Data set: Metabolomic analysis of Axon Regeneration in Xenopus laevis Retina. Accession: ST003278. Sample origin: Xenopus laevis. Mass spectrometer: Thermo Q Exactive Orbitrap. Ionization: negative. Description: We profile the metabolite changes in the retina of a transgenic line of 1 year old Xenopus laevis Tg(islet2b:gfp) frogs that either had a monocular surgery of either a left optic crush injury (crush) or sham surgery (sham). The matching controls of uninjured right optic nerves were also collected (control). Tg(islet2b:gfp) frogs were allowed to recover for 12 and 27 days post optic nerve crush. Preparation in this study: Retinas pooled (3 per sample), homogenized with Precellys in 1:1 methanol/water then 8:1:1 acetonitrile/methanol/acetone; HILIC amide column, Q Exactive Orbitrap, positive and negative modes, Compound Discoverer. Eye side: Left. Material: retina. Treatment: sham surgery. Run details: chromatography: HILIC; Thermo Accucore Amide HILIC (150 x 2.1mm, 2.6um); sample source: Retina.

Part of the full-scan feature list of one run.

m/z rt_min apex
92.9270 4.90 6.9e4
174.0943 4.90 6.8e4
413.6506 4.90 6.8e4
189.9313 4.90 6.6e4
411.6538 4.90 6.0e4
437.6882 4.90 5.7e4
126.8801 4.90 5.3e4
172.0841 4.90 5.3e4
187.8607 4.90 5.3e4
469.7133 4.90 5.2e4
467.7163 4.90 5.0e4
127.8965 4.90 4.8e4
211.8309 4.90 4.7e4
382.1639 4.90 4.5e4
94.9240 4.90 4.2e4
209.0616 4.90 4.2e4
265.8514 4.90 4.1e4
146.9379 4.90 4.0e4
156.0561 4.90 4.0e4
415.6478 4.90 4.0e4
386.0753 4.90 3.9e4
180.9727 4.90 3.9e4
208.8371 4.90 3.7e4
471.7103 4.90 3.6e4
189.8578 4.90 3.6e4
197.7788 4.90 3.5e4
223.7988 4.90 3.4e4
217.8602 4.90 3.3e4
157.8625 4.90 3.3e4
267.8485 4.90 3.3e4
258.8196 4.90 3.1e4
104.9529 4.90 3.1e4
236.0872 4.90 3.0e4
445.6763 4.90 2.9e4
409.6566 4.90 2.8e4
197.8817 4.90 2.8e4
253.8273 4.90 2.7e4
195.7828 4.90 2.7e4
328.1285 4.90 2.7e4
465.7195 4.90 2.7e4
128.8772 4.90 2.6e4
105.9594 4.90 2.5e4
184.8861 4.90 2.3e4
244.0962 4.90 2.3e4
165.8435 4.90 2.3e4
423.2077 4.90 2.2e4
125.8720 4.90 2.2e4
159.8595 4.90 2.2e4
305.9637 4.90 2.2e4
261.8134 4.90 2.1e4
197.7334 4.90 2.1e4
297.8697 4.90 2.1e4
181.8386 4.90 2.0e4
248.9608 4.90 2.0e4
503.7179 4.90 2.0e4
150.8860 4.90 1.9e4
112.9823 4.90 1.9e4
197.8353 4.90 1.8e4
194.9150 4.90 1.7e4
238.8585 4.90 1.7e4
218.8173 4.90 1.7e4
223.0837 4.90 1.6e4
152.8831 4.90 1.6e4
197.7936 4.90 1.5e4
197.7965 4.90 1.5e4
153.9915 4.90 1.4e4
127.8692 4.90 1.4e4
195.8272 4.90 1.4e4
195.8382 4.90 1.4e4
144.9767 4.90 1.3e4
195.8003 4.90 1.3e4
454.6774 4.90 1.3e4
174.0880 4.90 1.2e4
416.6093 4.90 1.2e4
254.1069 4.90 1.2e4
452.6802 4.90 1.2e4
197.8213 4.90 1.1e4
417.6448 4.90 1.1e4
240.8556 4.90 1.1e4
87.7190 4.90 1.1e4
456.6743 4.90 1.0e4
121.0035 4.90 1.0e4
248.8875 4.90 9.8e3
473.7072 4.90 9.8e3
258.9163 4.90 8.5e3
247.8904 4.90 8.3e3
246.0931 4.90 8.2e3
264.1358 4.90 7.4e3
993.4900 4.90 7.3e3
434.5796 4.90 7.1e3
309.9587 4.90 7.0e3
450.6838 4.90 7.0e3
287.0785 4.90 6.9e3
131.0353 4.90 6.9e3
191.9311 4.90 6.4e3
158.0717 4.90 6.0e3
368.0845 4.90 5.8e3
87.7192 4.90 5.5e3
195.8168 4.91 3.2e4
208.0592 4.91 1.9e4
384.1610 4.91 1.4e4
197.8830 4.91 1.2e4
395.1761 4.91 8.8e3
119.9460 4.91 7.9e3
316.9485 4.91 7.8e3
243.7555 4.91 7.6e3
218.9632 4.91 7.3e3
418.6063 4.91 7.2e3
262.9763 4.91 5.9e3
135.0304 4.91 5.5e3
87.7202 4.91 4.9e3
208.9342 4.93 2.2e4
210.9314 4.93 8.9e3
112.9865 4.93 6.8e3
197.8125 4.95 6.4e4
172.0915 4.95 3.1e4
199.8096 4.95 3.0e4
197.8154 4.95 1.2e4
156.0559 5.00 2.4e4
177.8649 5.00 6.0e3
130.0500 5.00 5.2e3
191.8547 5.00 5.2e3
172.0957 5.00 4.9e3
144.9910 5.04 2.0e4
167.8350 5.04 5.5e3
203.8441 5.05 4.8e4
195.8058 5.05 4.3e4
102.9556 5.05 3.6e4
197.8139 5.05 3.4e4
172.0835 5.05 2.4e4
217.8598 5.05 2.0e4
307.9612 5.05 1.9e4
199.8109 5.05 1.9e4
172.0926 5.05 1.6e4
208.8370 5.05 1.4e4
186.8831 5.05 1.2e4
150.8859 5.05 1.1e4
119.9460 5.05 9.8e3
142.9810 5.05 8.0e3
309.9586 5.05 7.7e3
172.9407 5.05 6.9e3
250.8844 5.05 5.9e3
190.9281 5.07 8.4e4
105.0182 5.07 5.1e4
162.8356 5.07 2.8e4
432.5826 5.07 1.6e4
434.5800 5.07 1.1e4
789.4389 5.07 9.2e3
178.9037 5.07 8.6e3
436.5771 5.07 8.1e3
128.9586 5.09 8.3e4
195.8066 5.09 4.2e4
197.8194 5.09 7.0e3
197.8347 5.09 4.8e3
80.9727 5.11 7.1e3
190.9279 5.12 8.3e4
108.9009 5.12 6.2e4
180.9725 5.12 4.8e4
110.8979 5.12 4.6e4
91.0009 5.12 3.7e4
120.9268 5.12 3.5e4
174.8643 5.12 2.5e4
248.9606 5.12 2.3e4
168.8748 5.12 1.7e4
186.9176 5.12 1.2e4
194.9148 5.12 1.1e4
132.8697 5.12 9.5e3
192.8628 5.12 9.3e3
120.9278 5.12 7.9e3
274.8903 5.12 7.8e3
87.7118 5.12 7.3e3
173.0935 5.12 6.9e3
184.8311 5.12 6.7e3
264.8613 5.12 6.3e3
176.8888 5.12 5.6e3
392.1928 5.12 5.4e3
993.4473 5.12 5.1e3
384.9360 5.12 5.0e3
208.0575 5.12 4.7e3
224.8033 5.14 4.8e3
130.9567 5.18 1.4e4
256.0595 5.18 6.9e3
334.0759 5.18 5.4e3
156.0559 5.19 4.7e3
123.9010 5.23 6.6e4
186.1031 5.23 3.1e4
254.1246 5.23 1.3e4
266.0884 5.23 1.0e4
126.9349 5.23 5.7e3
155.8733 5.25 7.1e4
158.9902 5.25 4.2e4
157.8716 5.25 2.5e4
212.9206 5.25 2.2e4
173.0844 5.25 1.5e4
196.9466 5.25 1.4e4
202.8917 5.25 1.3e4
192.0509 5.25 7.1e3
296.8826 5.25 6.4e3
286.8538 5.25 6.3e3
100.0028 5.25 5.1e3
